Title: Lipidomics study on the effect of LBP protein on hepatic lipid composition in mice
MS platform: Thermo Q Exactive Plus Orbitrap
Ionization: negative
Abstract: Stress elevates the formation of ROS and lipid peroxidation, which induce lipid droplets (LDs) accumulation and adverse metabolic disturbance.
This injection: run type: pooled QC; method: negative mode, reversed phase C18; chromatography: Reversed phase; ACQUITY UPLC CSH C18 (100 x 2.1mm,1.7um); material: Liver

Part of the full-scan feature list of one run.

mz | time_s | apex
536.2990 | 85 | 3.3e5
595.2897 | 85 | 1.8e5
324.1999 | 85 | 1.3e5
692.6206 | 85 | 8.0e4
522.2624 | 87 | 1.4e6
239.1650 | 87 | 7.8e5
360.2213 | 87 | 7.0e5
363.2544 | 87 | 5.2e5
215.1648 | 87 | 3.4e5
339.2539 | 87 | 2.2e5
447.3113 | 87 | 2.1e5
353.2000 | 87 | 1.4e5
484.3289 | 87 | 1.2e5
477.2493 | 87 | 1.1e5
802.5608 | 87 | 9.2e4
455.3174 | 87 | 8.9e4
528.2728 | 87 | 8.7e4
317.2121 | 88 | 1.2e6
285.2070 | 88 | 1.1e6
256.1917 | 88 | 1.3e5
362.8753 | 88 | 9.4e4
315.2539 | 89 | 1.4e6
696.2925 | 89 | 1.1e6
680.3179 | 89 | 1.1e6
391.2856 | 89 | 1.0e6
483.3122 | 89 | 3.4e5
691.3399 | 89 | 3.2e5
315.1961 | 89 | 2.0e5
454.2244 | 89 | 1.8e5
319.1531 | 89 | 1.8e5
602.3033 | 91 | 4.3e5
726.3079 | 91 | 2.8e5
592.2664 | 92 | 1.3e6
608.2403 | 92 | 9.3e5
686.3312 | 92 | 6.6e5
341.2119 | 92 | 6.0e5
341.1790 | 92 | 5.6e5
672.2922 | 92 | 5.4e5
395.1529 | 92 | 4.4e5
704.3414 | 92 | 4.0e5
293.2122 | 93 | 1.4e6
283.1913 | 93 | 6.2e5
233.1544 | 93 | 4.2e5
616.3455 | 93 | 3.5e5
436.2527 | 93 | 3.3e5
662.3322 | 95 | 5.4e5
524.4934 | 95 | 4.1e5
297.2073 | 95 | 3.7e5
524.2407 | 96 | 1.4e6
524.3376 | 96 | 7.4e5
241.1806 | 96 | 5.5e5
424.2473 | 97 | 4.1e5
291.1966 | 97 | 3.6e5
412.2529 | 97 | 2.5e5
552.2731 | 99 | 8.0e5
301.2267 | 99 | 7.8e5
345.2434 | 99 | 6.8e5
601.2065 | 99 | 6.0e5
554.3027 | 99 | 2.7e5
1108.6683 | 100 | 1.5e6
301.2178 | 100 | 6.8e5
648.2928 | 100 | 4.7e5
564.5734 | 100 | 3.0e5
440.2444 | 101 | 9.9e5
267.1965 | 101 | 8.3e5
297.2433 | 101 | 7.2e5
447.2519 | 101 | 5.2e5
600.2043 | 103 | 1.4e6
568.2667 | 103 | 1.1e6
744.3483 | 103 | 9.9e5
355.1947 | 103 | 9.0e5
480.2739 | 103 | 4.6e5
538.2945 | 103 | 3.5e5
995.6114 | 104 | 1.3e6
279.2327 | 104 | 1.2e6
528.2731 | 104 | 1.2e6
977.5645 | 104 | 7.5e5
720.3477 | 105 | 7.2e5
414.2651 | 105 | 7.2e5
953.5618 | 105 | 2.8e5
407.2920 | 105 | 2.7e5
438.2625 | 106 | 7.9e5
544.2664 | 106 | 6.5e5
243.1963 | 106 | 6.1e5
535.3049 | 106 | 3.6e5
321.2433 | 106 | 2.9e5
340.2488 | 106 | 2.4e5
241.1807 | 108 | 1.6e5
640.3621 | 108 | 1.6e5
390.2650 | 109 | 4.9e5
489.2781 | 109 | 2.1e5
401.1418 | 109 | 1.4e5
552.3311 | 110 | 9.9e5
233.1543 | 110 | 2.2e5
439.2664 | 110 | 2.1e5
594.2817 | 110 | 1.2e5
429.2838 | 112 | 1.7e5
490.2959 | 113 | 2.7e5
243.9679 | 113 | 1.6e5
369.3122 | 114 | 1.1e6
